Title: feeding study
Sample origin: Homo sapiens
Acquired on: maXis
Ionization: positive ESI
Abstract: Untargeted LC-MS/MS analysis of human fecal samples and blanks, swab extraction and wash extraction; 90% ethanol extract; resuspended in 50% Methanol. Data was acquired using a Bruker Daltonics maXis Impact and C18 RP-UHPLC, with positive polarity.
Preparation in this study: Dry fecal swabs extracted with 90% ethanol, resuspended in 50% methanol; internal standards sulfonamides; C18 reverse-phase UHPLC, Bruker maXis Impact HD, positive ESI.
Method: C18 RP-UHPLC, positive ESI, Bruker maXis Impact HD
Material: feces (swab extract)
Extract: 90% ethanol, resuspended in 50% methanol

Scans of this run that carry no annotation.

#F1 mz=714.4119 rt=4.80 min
73.0269 [6.3]
80.0532 [8.8]
87.0415 [10.6]
89.0576 [50.9]
102.0651 [18.4]
117.0878 [5.1]
124.0774 [20.7]
131.0666 [7.1]
133.0824 [100.0]
134.0853 [5.8]
144.0737 [12.2]
146.0900 [10.6]
155.0953 [12.2]
166.0854 [7.8]
168.1026 [4.2]
175.0936 [7.8]
177.1071 [48.0]
188.0985 [5.7]
199.1197 [5.5]
221.1318 [7.8]
711.3728 [6.4]
711.8735 [4.4]

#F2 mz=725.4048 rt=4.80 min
87.0419 [10.7]
89.0577 [56.4]
102.0656 [9.7]
103.0359 [7.4]
124.0768 [8.5]
131.0664 [10.2]
133.0823 [100.0]
134.0858 [5.3]
144.0730 [30.1]
155.0952 [6.9]
166.0853 [20.8]
175.0908 [7.7]
177.1076 [54.5]
178.1121 [7.1]
188.0979 [7.5]
221.1323 [17.1]
265.1583 [4.9]
511.5993 [5.1]
721.8742 [17.2]
722.3748 [20.3]
722.8738 [10.4]
723.3729 [7.0]

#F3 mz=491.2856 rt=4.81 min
73.0270 [36.3]
80.0526 [17.2]
87.0419 [18.2]
89.0575 [100.0]
90.0606 [5.3]
102.0648 [35.7]
111.0699 [5.0]
124.0772 [25.6]
131.0662 [5.3]
133.0823 [92.1]
134.0861 [7.6]
146.0898 [8.2]
155.0953 [4.8]
177.1072 [31.2]

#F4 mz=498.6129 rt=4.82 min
73.0269 [17.5]
80.0527 [14.1]
87.0420 [12.5]
89.0575 [81.9]
90.0609 [5.3]
102.0648 [27.8]
124.0770 [24.3]
131.0665 [6.0]
133.0821 [100.0]
134.0854 [6.1]
144.0724 [14.3]
146.0899 [10.4]
166.0850 [7.9]
177.1072 [47.7]
178.1117 [5.7]
221.1320 [9.8]
349.1735 [9.7]
393.1986 [12.1]
437.2227 [10.2]
481.2494 [12.2]
496.5860 [8.6]
496.9205 [6.3]

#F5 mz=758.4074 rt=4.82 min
87.0419 [1.5]
89.0575 [10.3]
102.0648 [3.0]
117.0882 [1.0]
124.0773 [3.2]
131.0669 [1.3]
133.0823 [21.4]
134.0858 [1.5]
144.0730 [3.9]
146.0899 [2.0]
155.0947 [2.3]
166.0853 [3.1]
175.0913 [1.3]
177.1070 [11.5]
178.1100 [1.1]
188.0977 [2.1]
199.1198 [1.2]
221.1324 [3.2]
755.3989 [2.9]
755.9014 [2.6]
756.4044 [1.3]
758.4071 [100.0]

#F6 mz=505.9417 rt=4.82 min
73.0268 [25.4]
80.0527 [18.4]
87.0420 [14.2]
89.0575 [82.8]
90.0608 [4.6]
102.0650 [33.1]
111.0698 [4.0]
124.0772 [29.2]
131.0667 [5.2]
133.0822 [100.0]
134.0858 [7.4]
144.0726 [6.0]
146.0896 [9.0]
155.0947 [6.8]
177.1076 [34.6]
221.1325 [5.5]

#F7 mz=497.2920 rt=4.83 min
73.0266 [21.8]
80.0528 [13.4]
87.0420 [17.3]
89.0574 [87.2]
102.0647 [34.9]
103.0363 [15.6]
124.0772 [25.7]
131.0657 [5.2]
133.0825 [100.0]
134.0866 [5.9]
144.0731 [13.2]
146.0902 [10.3]
166.0832 [6.9]
175.0914 [4.5]
177.1073 [46.4]
178.1117 [4.4]
221.1315 [9.2]
345.1349 [6.3]
349.1741 [8.1]
393.1979 [9.8]
437.2246 [10.6]
481.2477 [10.0]

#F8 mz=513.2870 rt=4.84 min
73.0267 [16.0]
80.0526 [12.1]
87.0418 [11.6]
89.0574 [88.2]
90.0602 [4.8]
102.0648 [28.0]
124.0773 [22.9]
131.0664 [6.3]
133.0820 [100.0]
134.0852 [7.3]
144.0726 [15.6]
146.0893 [12.3]
166.0849 [8.5]
177.1068 [46.5]
221.1317 [12.2]
305.1490 [4.9]
349.1742 [8.6]
393.1983 [11.4]
437.2224 [11.1]
481.2475 [9.8]
511.2609 [8.5]
511.5938 [6.0]

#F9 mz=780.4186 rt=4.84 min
87.0419 [1.4]
89.0574 [10.3]
102.0647 [2.4]
117.0873 [0.9]
124.0768 [2.7]
131.0661 [1.3]
133.0820 [20.5]
134.0852 [1.6]
144.0724 [4.6]
146.0896 [2.0]
155.0947 [2.4]
166.0851 [3.8]
175.0913 [1.3]
177.1068 [10.3]
188.0978 [2.1]
210.1100 [1.0]
221.1316 [2.9]
265.1568 [0.9]
777.4093 [3.3]
777.9116 [2.9]
778.4165 [1.4]
780.4180 [100.0]

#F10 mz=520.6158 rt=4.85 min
73.0266 [23.2]
80.0524 [15.0]
87.0418 [13.4]
89.0574 [75.9]
90.0609 [4.2]
102.0648 [33.5]
111.0697 [5.0]
124.0771 [28.3]
131.0666 [4.8]
133.0820 [100.0]
134.0854 [6.6]
144.0725 [6.1]
146.0893 [8.6]
155.0945 [6.8]
177.1069 [34.9]
221.1317 [5.4]

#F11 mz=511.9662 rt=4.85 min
73.0269 [20.4]
80.0521 [12.1]
87.0417 [13.3]
89.0573 [83.8]
90.0610 [4.4]
102.0646 [31.5]
103.0357 [14.1]
124.0768 [21.6]
131.0660 [5.3]
133.0819 [100.0]
134.0860 [8.0]
144.0724 [14.2]
146.0891 [11.1]
155.0946 [5.5]
166.0855 [6.0]
168.1016 [4.5]
177.1070 [42.0]
221.1320 [9.4]
349.1724 [8.2]
393.1988 [9.4]
437.2243 [10.4]
481.2496 [8.3]

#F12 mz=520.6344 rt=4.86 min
73.0267 [31.2]
80.0525 [19.8]
87.0416 [17.3]
89.0573 [95.6]
90.0605 [5.6]
102.0645 [36.3]
111.0698 [4.2]
124.0770 [26.1]
131.0665 [5.0]
133.0819 [100.0]
134.0852 [6.5]
146.0892 [9.4]
155.0939 [5.8]
177.1069 [32.7]

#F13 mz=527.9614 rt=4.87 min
73.0268 [15.0]
80.0526 [11.8]
87.0417 [13.2]
89.0572 [83.3]
102.0648 [28.2]
124.0768 [27.1]
131.0667 [5.9]
133.0820 [100.0]
134.0849 [7.3]
144.0723 [20.2]
146.0891 [11.0]
166.0846 [8.7]
177.1068 [48.9]
178.1106 [5.0]
221.1315 [11.4]
349.1736 [7.8]
393.1979 [9.1]
437.2236 [10.1]
481.2471 [9.9]
525.2725 [10.5]
525.9348 [8.3]
526.2735 [6.8]

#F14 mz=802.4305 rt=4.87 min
87.0419 [1.9]
89.0573 [10.7]
102.0647 [2.4]
124.0768 [3.0]
131.0655 [1.5]
133.0819 [22.2]
134.0850 [1.5]
144.0723 [4.1]
146.0891 [1.7]
155.0948 [2.3]
166.0847 [3.7]
175.0909 [1.6]
177.1066 [10.9]
178.1103 [1.1]
188.0977 [2.4]
199.1189 [1.3]
210.1099 [1.3]
221.1318 [2.9]
799.4200 [2.9]
799.9263 [3.0]
800.4328 [1.4]
802.4302 [100.0]

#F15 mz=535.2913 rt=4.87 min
73.0267 [19.6]
80.0524 [15.7]
87.0417 [13.6]
89.0573 [77.8]
102.0647 [32.7]
111.0696 [4.4]
124.0769 [31.2]
131.0660 [5.6]
133.0819 [100.0]
134.0854 [6.5]
144.0725 [5.5]
146.0895 [10.3]
155.0943 [8.0]
166.0852 [4.0]
177.1069 [37.4]
221.1315 [6.1]

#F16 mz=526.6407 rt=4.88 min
73.0266 [21.1]
80.0523 [14.1]
87.0419 [17.8]
89.0572 [79.2]
90.0611 [4.6]
102.0646 [29.9]
103.0358 [14.2]
124.0767 [29.7]
131.0657 [8.1]
133.0819 [100.0]
134.0850 [6.1]
144.0727 [14.9]
146.0891 [11.1]
155.0941 [5.1]
166.0848 [6.7]
177.1069 [42.4]
178.1108 [4.5]
221.1319 [12.3]
349.1749 [7.0]
393.1984 [9.8]
437.2240 [8.4]
481.2474 [9.3]

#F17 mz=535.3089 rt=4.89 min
73.0266 [28.4]
80.0524 [19.7]
87.0417 [16.3]
89.0573 [93.8]
90.0608 [5.4]
102.0645 [38.1]
111.0696 [4.9]
124.0768 [29.6]
131.0662 [5.9]
133.0818 [100.0]
134.0853 [7.1]
144.0728 [4.2]
146.0893 [9.2]
155.0941 [6.7]
177.1067 [32.1]
221.1316 [4.4]

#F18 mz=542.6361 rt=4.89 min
73.0267 [13.3]
80.0523 [9.9]
87.0415 [10.8]
89.0572 [78.6]
102.0645 [25.2]
124.0769 [27.9]
131.0661 [5.9]
133.0818 [100.0]
134.0848 [6.0]
144.0723 [18.4]
146.0892 [13.9]
166.0847 [8.4]
177.1067 [48.8]
221.1315 [11.9]
349.1729 [6.6]
393.1980 [8.2]
421.2236 [8.3]
437.2238 [10.1]
481.2465 [8.5]
525.2714 [9.0]
540.6092 [7.0]
540.9439 [5.4]

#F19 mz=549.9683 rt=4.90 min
73.0267 [17.5]
80.0524 [14.2]
87.0417 [12.4]
89.0572 [69.1]
102.0645 [31.1]
111.0694 [4.2]
124.0767 [29.5]
131.0661 [5.5]
133.0818 [100.0]
134.0852 [6.7]
144.0726 [6.3]
146.0893 [9.7]
155.0943 [8.5]
166.0851 [4.5]
177.1068 [38.5]
221.1318 [5.7]

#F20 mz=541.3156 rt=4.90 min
73.0267 [14.0]
80.0524 [13.0]
87.0415 [13.8]
89.0572 [78.6]
102.0644 [26.0]
103.0358 [11.4]
124.0770 [29.8]
131.0658 [6.7]
133.0817 [100.0]
134.0847 [7.3]
144.0722 [19.2]
146.0891 [14.6]
155.0947 [5.0]
166.0846 [9.0]
177.1066 [46.7]
221.1313 [11.6]
305.1480 [4.5]
349.1731 [8.3]
393.1967 [8.1]
437.2204 [8.4]
481.2466 [8.5]
525.2735 [8.0]

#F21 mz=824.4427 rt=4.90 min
87.0415 [3.6]
89.0573 [18.2]
102.0646 [4.5]
117.0873 [2.2]
124.0767 [5.6]
131.0666 [3.0]
133.0819 [37.7]
134.0850 [2.6]
144.0728 [4.7]
146.0892 [3.5]
155.0946 [4.5]
166.0848 [4.9]
175.0911 [3.2]
177.1069 [18.6]
188.0969 [2.5]
199.1190 [1.7]
210.1107 [1.5]
221.1310 [4.4]
821.4308 [2.9]
821.9404 [3.1]
822.4418 [2.0]
824.4419 [100.0]

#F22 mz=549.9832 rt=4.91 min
73.0264 [25.6]
80.0524 [19.1]
87.0415 [16.5]
89.0572 [90.0]
90.0606 [4.4]
102.0645 [38.0]
111.0694 [4.5]
124.0766 [30.9]
131.0660 [5.9]
133.0816 [100.0]
134.0854 [5.9]
144.0720 [4.5]
146.0892 [11.1]
155.0943 [8.1]
177.1065 [31.6]
221.1318 [4.4]

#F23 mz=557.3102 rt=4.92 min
73.0265 [13.3]
80.0524 [11.3]
87.0416 [12.2]
89.0571 [73.1]
102.0644 [28.7]
103.0358 [7.7]
124.0765 [29.5]
131.0664 [7.3]
133.0816 [100.0]
134.0851 [6.6]
144.0721 [21.6]
146.0891 [11.7]
155.0943 [7.0]
166.0843 [10.3]
177.1064 [50.3]
221.1316 [11.9]
349.1721 [6.6]
393.1970 [9.0]
437.2224 [8.9]
481.2461 [8.1]
525.2718 [7.6]
555.2838 [6.5]

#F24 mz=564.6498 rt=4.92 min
73.0265 [16.2]
80.0523 [14.5]
87.0416 [12.7]
89.0572 [69.7]
102.0645 [33.9]
111.0694 [4.2]
124.0767 [30.8]
131.0655 [5.5]
133.0817 [100.0]
134.0851 [5.9]
144.0722 [6.1]
146.0892 [11.5]
155.0940 [10.0]
166.0846 [4.1]
177.1065 [36.8]
221.1312 [6.4]

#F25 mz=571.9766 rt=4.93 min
73.0265 [9.8]
80.0524 [8.9]
87.0417 [9.5]
89.0572 [70.2]
102.0644 [22.5]
124.0767 [23.6]
131.0658 [5.5]
133.0817 [100.0]
134.0849 [7.7]
144.0722 [23.1]
146.0890 [12.1]
166.0849 [13.5]
177.1064 [52.3]
221.1314 [13.1]
349.1727 [6.4]
393.1970 [8.4]
437.2224 [8.8]
481.2476 [7.8]
525.2725 [7.4]
569.2977 [7.6]
569.9603 [10.3]
570.2952 [9.8]

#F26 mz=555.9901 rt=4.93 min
73.0266 [16.9]
80.0524 [14.1]
87.0416 [14.2]
89.0572 [86.3]
102.0645 [28.1]
103.0360 [17.2]
124.0769 [30.4]
131.0658 [7.2]
133.0815 [100.0]
134.0848 [7.3]
144.0723 [16.7]
146.0889 [17.1]
155.0943 [5.9]
166.0845 [9.2]
177.1063 [50.2]
188.0968 [5.4]
221.1317 [11.5]
349.1726 [8.2]
393.1974 [6.8]
437.2213 [8.4]
481.2470 [6.8]
525.2725 [7.5]

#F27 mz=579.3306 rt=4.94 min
73.0266 [15.9]
80.0524 [14.1]
87.0416 [13.1]
89.0572 [69.2]
102.0645 [31.3]
124.0767 [29.9]
131.0658 [5.6]
133.0818 [100.0]
134.0853 [6.1]
144.0723 [7.8]
146.0894 [11.3]
155.0941 [9.5]
166.0847 [5.5]
177.1065 [38.5]
221.1314 [6.6]

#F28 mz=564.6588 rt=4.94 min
73.0265 [18.9]
80.0522 [16.2]
87.0418 [12.9]
89.0571 [77.7]
102.0646 [38.3]
111.0692 [4.2]
124.0766 [35.7]
131.0658 [6.4]
133.0818 [100.0]
134.0848 [7.3]
144.0721 [5.8]
146.0891 [13.5]
155.0940 [9.5]
166.0844 [4.0]
177.1065 [35.7]
221.1302 [4.9]

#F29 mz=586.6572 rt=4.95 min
73.0267 [9.5]
80.0524 [9.3]
87.0416 [10.9]
89.0573 [67.5]
102.0645 [21.0]
124.0767 [24.3]
133.0818 [100.0]
134.0849 [6.8]
144.0724 [22.9]
146.0891 [11.4]
155.0942 [6.2]
166.0849 [12.9]
177.1064 [50.3]
221.1315 [12.3]
349.1732 [5.8]
393.1977 [6.9]
437.2224 [8.0]
481.2467 [7.4]
525.2730 [6.8]
569.2970 [7.1]
584.6351 [10.0]
584.9695 [8.1]

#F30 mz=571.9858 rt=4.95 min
73.0266 [13.5]
80.0525 [12.3]
87.0417 [15.6]
89.0571 [71.7]
102.0645 [28.7]
103.0359 [12.9]
124.0768 [28.6]
131.0660 [6.7]
133.0818 [100.0]
134.0852 [6.9]
144.0723 [17.8]
146.0890 [13.0]
155.0941 [5.9]
166.0846 [9.4]
177.1064 [47.3]
188.0970 [6.0]
221.1314 [11.9]
393.1966 [6.7]
437.2230 [6.7]
569.2975 [6.8]
569.9608 [10.8]
570.2953 [8.9]

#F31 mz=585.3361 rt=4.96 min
73.0266 [9.6]
80.0523 [9.3]
87.0414 [10.1]
89.0571 [67.9]
102.0644 [21.4]
124.0768 [25.6]
133.0817 [100.0]
134.0854 [6.6]
144.0723 [21.8]
146.0891 [14.2]
155.0941 [6.4]
166.0847 [11.9]
168.1016 [5.6]
177.1065 [50.7]
188.0970 [5.0]
221.1311 [13.4]
349.1726 [6.0]
393.1966 [7.2]
437.2230 [8.2]
481.2464 [7.7]
525.2732 [6.8]
569.2967 [6.0]

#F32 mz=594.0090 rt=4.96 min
73.0269 [16.1]
80.0526 [14.3]
87.0419 [14.0]
89.0575 [71.0]
102.0648 [32.2]
124.0772 [31.6]
131.0664 [6.1]
133.0822 [100.0]
134.0856 [6.9]
144.0728 [6.9]
146.0897 [12.2]
155.0947 [10.4]
166.0851 [5.3]
177.1072 [39.1]
221.1323 [6.5]

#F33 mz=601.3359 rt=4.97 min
73.0267 [9.2]
80.0525 [10.1]
87.0420 [10.6]
89.0575 [67.0]
102.0648 [21.8]
124.0773 [22.2]
131.0666 [6.8]
133.0821 [100.0]
134.0858 [6.8]
144.0727 [24.1]
146.0894 [14.8]
155.0948 [7.1]
166.0853 [14.3]
177.1071 [52.5]
188.0977 [6.7]
221.1321 [13.0]
393.1991 [7.3]
437.2238 [7.3]
481.2486 [7.2]
569.2990 [7.0]
599.3116 [9.3]
599.6459 [8.6]

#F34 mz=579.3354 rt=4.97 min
73.0269 [17.4]
80.0528 [16.6]
87.0421 [14.2]
89.0574 [72.8]
102.0648 [32.7]
111.0702 [4.1]
124.0769 [31.2]
131.0664 [6.2]
133.0820 [100.0]
134.0857 [7.3]
144.0728 [6.8]
146.0894 [12.8]
155.0945 [9.9]
166.0852 [5.3]
175.0911 [4.1]
177.1069 [35.6]
221.1318 [6.0]

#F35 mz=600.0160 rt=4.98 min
73.0267 [8.7]
80.0524 [9.3]
87.0420 [10.9]
89.0574 [70.2]
102.0647 [23.4]
124.0772 [27.5]
131.0663 [5.8]
133.0821 [100.0]
134.0857 [7.1]
144.0728 [21.3]
146.0895 [14.7]
155.0943 [7.7]
166.0849 [13.5]
168.1016 [5.4]
177.1072 [50.7]
221.1318 [13.0]
349.1739 [5.7]
393.1992 [7.4]
437.2234 [6.8]
481.2482 [6.8]
525.2722 [6.3]
569.2965 [6.2]

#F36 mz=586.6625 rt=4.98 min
73.0270 [13.7]
80.0526 [14.7]
87.0419 [16.5]
89.0573 [76.3]
102.0647 [30.2]
103.0365 [14.3]
124.0772 [28.1]
131.0662 [6.3]
133.0820 [100.0]
134.0852 [5.7]
144.0727 [21.3]
146.0896 [17.0]
155.0947 [6.1]
166.0844 [10.5]
177.1070 [49.1]
188.0971 [5.1]
221.1323 [10.1]
343.1581 [8.2]
393.1978 [6.3]
525.2765 [5.6]
584.6356 [10.7]
584.9699 [7.9]

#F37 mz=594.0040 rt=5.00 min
73.0261 [14.9]
80.0519 [14.7]
87.0411 [13.8]
89.0566 [69.5]
102.0639 [32.9]
103.0352 [4.3]
111.0685 [4.5]
124.0759 [33.0]
131.0658 [6.5]
133.0806 [100.0]
134.0842 [6.2]
144.0712 [8.0]
146.0880 [11.8]
155.0929 [10.8]
166.0827 [5.6]
175.0887 [4.4]
177.1056 [37.3]
221.1298 [8.3]
343.1520 [18.1]

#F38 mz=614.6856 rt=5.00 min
73.0259 [9.9]
80.0515 [9.7]
87.0410 [11.6]
89.0566 [65.3]
102.0642 [20.9]
103.0351 [5.4]
124.0759 [24.4]
131.0651 [6.5]
133.0808 [100.0]
134.0839 [6.6]
144.0711 [21.7]
146.0881 [13.0]
155.0932 [7.9]
166.0836 [12.0]
168.1000 [5.4]
177.1054 [51.5]
188.0957 [5.9]
221.1300 [12.7]
393.1945 [7.0]
437.2198 [5.8]
481.2449 [6.2]
525.2681 [5.9]

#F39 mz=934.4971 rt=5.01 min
87.0411 [2.8]
89.0566 [13.8]
102.0639 [2.0]
117.0864 [1.8]
124.0763 [3.1]
131.0649 [2.1]
133.0808 [27.4]
134.0837 [2.2]
144.0716 [4.0]
146.0883 [2.5]
155.0930 [3.1]
166.0838 [4.1]
175.0892 [2.8]
177.1053 [15.3]
178.1091 [1.7]
188.0956 [2.7]
210.1081 [1.7]
221.1291 [5.0]
931.4868 [3.3]
932.0055 [4.5]
932.5107 [4.6]
934.4965 [100.0]

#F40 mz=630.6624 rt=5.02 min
73.0240 [8.6]
80.0495 [9.3]
87.0388 [11.1]
89.0540 [71.7]
102.0608 [23.1]
124.0723 [25.5]
131.0612 [5.5]
133.0770 [100.0]
144.0671 [22.7]
146.0836 [13.0]
155.0885 [8.2]
166.0790 [14.0]
177.1002 [52.0]
188.0902 [6.3]
221.1236 [13.5]
349.1603 [5.4]
393.1840 [7.1]
437.2058 [6.2]
481.2320 [5.7]
613.3013 [5.2]
628.6373 [6.4]
628.9702 [5.9]

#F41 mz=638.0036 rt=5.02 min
73.0241 [10.6]
80.0495 [10.7]
87.0385 [11.8]
89.0540 [57.7]
102.0609 [27.6]
117.0829 [4.4]
124.0724 [29.9]
131.0614 [5.7]
133.0769 [100.0]
134.0804 [6.9]
144.0673 [8.7]
146.0839 [13.8]
155.0885 [11.9]
166.0787 [6.6]
175.0842 [4.0]
177.1003 [42.6]
221.1234 [8.0]

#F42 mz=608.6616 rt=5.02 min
73.0240 [4.8]
80.0496 [4.9]
89.0540 [24.6]
102.0610 [11.1]
124.0706 [16.5]
133.0769 [36.3]
146.0837 [4.5]
164.0594 [4.6]
177.1003 [15.0]
180.0898 [100.0]
181.0935 [10.4]
182.0692 [10.5]
287.1204 [6.8]
303.1501 [47.7]
304.1538 [8.4]
317.1287 [4.6]
484.2115 [21.0]
485.2153 [5.4]

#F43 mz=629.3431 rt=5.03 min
73.0240 [9.8]
80.0496 [10.4]
87.0384 [12.5]
89.0541 [66.7]
102.0608 [26.0]
103.0322 [9.4]
117.0832 [5.4]
124.0723 [26.6]
131.0613 [7.6]
133.0771 [100.0]
134.0806 [7.3]
144.0672 [19.1]
146.0838 [14.0]
155.0884 [9.0]
166.0787 [13.9]
177.1004 [50.0]
178.1039 [5.2]
188.0904 [5.1]
221.1233 [11.8]
329.1251 [5.6]
393.1841 [6.0]
481.2309 [5.4]

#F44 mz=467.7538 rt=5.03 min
73.0239 [35.9]
80.0497 [17.1]
87.0390 [16.9]
89.0540 [100.0]
90.0579 [5.8]
102.0608 [28.3]
124.0722 [25.5]
131.0616 [5.1]
133.0771 [78.6]
134.0807 [7.8]
146.0848 [6.9]
177.1005 [26.5]
221.1211 [4.8]
301.1385 [5.9]
353.2221 [4.8]
425.2741 [4.1]

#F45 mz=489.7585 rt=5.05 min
73.0231 [40.5]
80.0485 [21.4]
87.0374 [17.4]
89.0529 [100.0]
90.0561 [5.6]
102.0595 [40.9]
111.0642 [5.0]
117.0817 [4.4]
124.0706 [31.0]
131.0596 [4.8]
133.0753 [95.6]
134.0785 [7.2]
146.0816 [9.8]
155.0863 [5.3]
177.0978 [32.8]
221.1210 [4.8]

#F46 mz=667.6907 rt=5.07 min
73.0238 [14.1]
80.0491 [12.6]
87.0382 [15.0]
89.0537 [69.3]
102.0603 [31.2]
117.0827 [5.0]
124.0719 [30.0]
131.0610 [6.2]
133.0765 [100.0]
134.0795 [6.4]
144.0664 [6.9]
146.0834 [13.1]
155.0882 [11.2]
166.0781 [5.5]
175.0843 [4.6]
177.0996 [40.8]
221.1227 [6.7]

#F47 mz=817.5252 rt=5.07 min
337.2293 [6.7]
355.2385 [100.0]
356.2416 [27.4]
373.2476 [37.5]
374.2511 [10.8]

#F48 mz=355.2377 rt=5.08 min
95.0787 [12.8]
105.0624 [24.3]
107.0780 [25.8]
119.0770 [22.9]
121.0925 [15.5]
131.0761 [18.2]
133.0919 [34.5]
135.1071 [12.5]
145.0905 [33.1]
147.1063 [30.1]
157.0904 [17.5]
159.1053 [32.5]
161.1211 [20.6]
171.1051 [17.0]
173.1200 [15.1]
185.1196 [16.6]
187.1350 [14.3]
199.1340 [14.7]
201.1495 [12.6]
213.1485 [41.3]
241.1770 [13.8]
355.2384 [100.0]

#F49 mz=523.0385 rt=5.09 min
73.0248 [34.5]
80.0503 [18.7]
87.0395 [17.4]
89.0550 [92.1]
102.0619 [36.4]
117.0841 [4.2]
124.0736 [32.1]
131.0623 [5.2]
133.0783 [100.0]
134.0817 [6.5]
144.0687 [4.9]
146.0855 [11.1]
155.0902 [6.3]
177.1022 [36.0]
221.1257 [5.7]

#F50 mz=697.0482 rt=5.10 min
73.0246 [9.9]
80.0503 [10.3]
87.0394 [13.1]
89.0550 [59.2]
102.0619 [30.2]
117.0843 [5.5]
124.0736 [29.8]
131.0627 [6.8]
133.0783 [100.0]
134.0816 [6.4]
144.0687 [10.6]
146.0856 [15.5]
155.0901 [13.1]
166.0805 [9.0]
168.0974 [4.4]
175.0854 [5.5]
177.1020 [47.0]
188.0920 [4.8]
221.1252 [9.7]

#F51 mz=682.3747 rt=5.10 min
73.0247 [10.9]
80.0500 [9.9]
87.0395 [13.7]
89.0549 [60.9]
102.0617 [27.5]
103.0332 [4.4]
117.0841 [6.0]
124.0735 [29.3]
131.0624 [6.7]
133.0780 [100.0]
134.0817 [7.9]
144.0686 [8.9]
146.0853 [14.9]
155.0904 [10.8]
166.0802 [7.8]
175.0866 [4.9]
177.1020 [43.7]
221.1257 [9.2]

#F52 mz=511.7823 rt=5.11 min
73.0247 [35.7]
80.0502 [21.8]
87.0391 [13.7]
89.0550 [91.2]
90.0585 [4.0]
102.0618 [42.3]
103.0338 [4.1]
111.0662 [4.5]
117.0844 [4.2]
124.0735 [29.2]
131.0631 [4.5]
133.0783 [100.0]
134.0827 [4.9]
146.0856 [13.8]
155.0901 [7.6]
177.1019 [36.0]
221.1258 [6.6]
385.1133 [5.1]

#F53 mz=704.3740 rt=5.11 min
73.0246 [7.1]
80.0501 [7.9]
87.0393 [13.0]
89.0550 [61.3]
102.0619 [23.2]
117.0842 [6.0]
124.0737 [24.1]
131.0626 [7.5]
133.0783 [100.0]
134.0817 [7.0]
144.0685 [21.7]
146.0857 [15.6]
155.0901 [11.5]
166.0802 [14.9]
168.0979 [6.3]
175.0857 [5.8]
177.1020 [55.1]
188.0917 [9.6]
210.1043 [4.9]
221.1254 [13.8]
702.0142 [6.0]
702.3504 [8.1]

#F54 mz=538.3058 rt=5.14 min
73.0257 [24.7]
80.0514 [18.1]
87.0404 [14.9]
89.0561 [83.4]
102.0631 [35.9]
103.0344 [6.2]
117.0866 [4.9]
124.0749 [33.3]
131.0643 [6.7]
133.0801 [100.0]
134.0835 [6.6]
144.0709 [10.6]
146.0873 [18.4]
155.0920 [5.7]
168.0993 [4.8]
177.1043 [41.5]
221.1286 [10.9]
349.1689 [5.1]
393.1913 [7.3]
437.2170 [6.6]
481.2427 [6.5]
525.2651 [5.7]

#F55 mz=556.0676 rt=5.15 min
73.0262 [28.4]
80.0519 [19.0]
87.0411 [18.1]
89.0566 [86.4]
90.0600 [4.2]
102.0638 [36.7]
111.0689 [4.1]
117.0861 [4.5]
124.0759 [34.4]
131.0653 [5.8]
133.0809 [100.0]
134.0845 [6.6]
146.0884 [12.3]
155.0933 [7.2]
177.1055 [34.5]
221.1302 [5.7]

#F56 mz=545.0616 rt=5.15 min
73.0261 [28.1]
80.0520 [19.8]
87.0413 [16.2]
89.0567 [87.1]
102.0639 [40.9]
111.0689 [4.5]
124.0759 [32.3]
131.0650 [5.4]
133.0809 [100.0]
134.0845 [6.2]
146.0881 [13.9]
155.0930 [7.7]
177.1056 [34.3]
221.1306 [5.6]

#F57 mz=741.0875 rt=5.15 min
73.0262 [8.4]
80.0519 [8.5]
87.0410 [11.8]
89.0566 [53.4]
102.0638 [26.6]
117.0867 [6.0]
124.0759 [30.6]
131.0654 [7.3]
133.0809 [100.0]
134.0845 [6.5]
144.0715 [7.3]
146.0883 [17.1]
155.0931 [13.1]
166.0837 [6.5]
168.1002 [4.8]
175.0896 [5.5]
177.1055 [43.1]
188.0961 [4.1]
199.1175 [4.2]
221.1294 [9.4]

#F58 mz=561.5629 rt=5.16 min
73.0262 [23.7]
80.0519 [15.9]
87.0411 [16.7]
89.0567 [78.1]
102.0639 [36.5]
124.0760 [32.5]
131.0649 [6.2]
133.0808 [100.0]
134.0846 [6.0]
144.0715 [13.0]
146.0882 [16.1]
155.0929 [6.0]
166.0834 [6.4]
168.1009 [5.2]
177.1054 [41.3]
221.1299 [9.6]
349.1703 [5.4]
393.1952 [6.3]
437.2195 [6.8]
481.2440 [6.4]
525.2691 [5.9]

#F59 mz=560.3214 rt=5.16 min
73.0262 [20.3]
80.0519 [16.5]
87.0409 [16.7]
89.0566 [82.3]
102.0638 [37.0]
117.0864 [4.8]
124.0760 [36.0]
131.0655 [6.8]
133.0809 [100.0]
134.0841 [7.0]
144.0714 [10.5]
146.0880 [16.6]
155.0933 [5.9]
166.0836 [5.8]
168.1005 [5.3]
177.1053 [43.6]
221.1300 [8.2]
349.1707 [5.3]
393.1957 [6.1]
437.2195 [7.3]
481.2445 [6.0]
525.2684 [6.4]

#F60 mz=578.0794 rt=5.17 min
73.0261 [24.1]
80.0518 [16.3]
87.0410 [15.5]
89.0566 [75.9]
102.0638 [38.5]
117.0867 [4.4]
124.0760 [35.2]
131.0652 [5.8]
133.0809 [100.0]
134.0842 [7.1]
144.0717 [4.4]
146.0881 [14.2]
155.0931 [9.0]
177.1055 [37.8]
221.1298 [5.8]
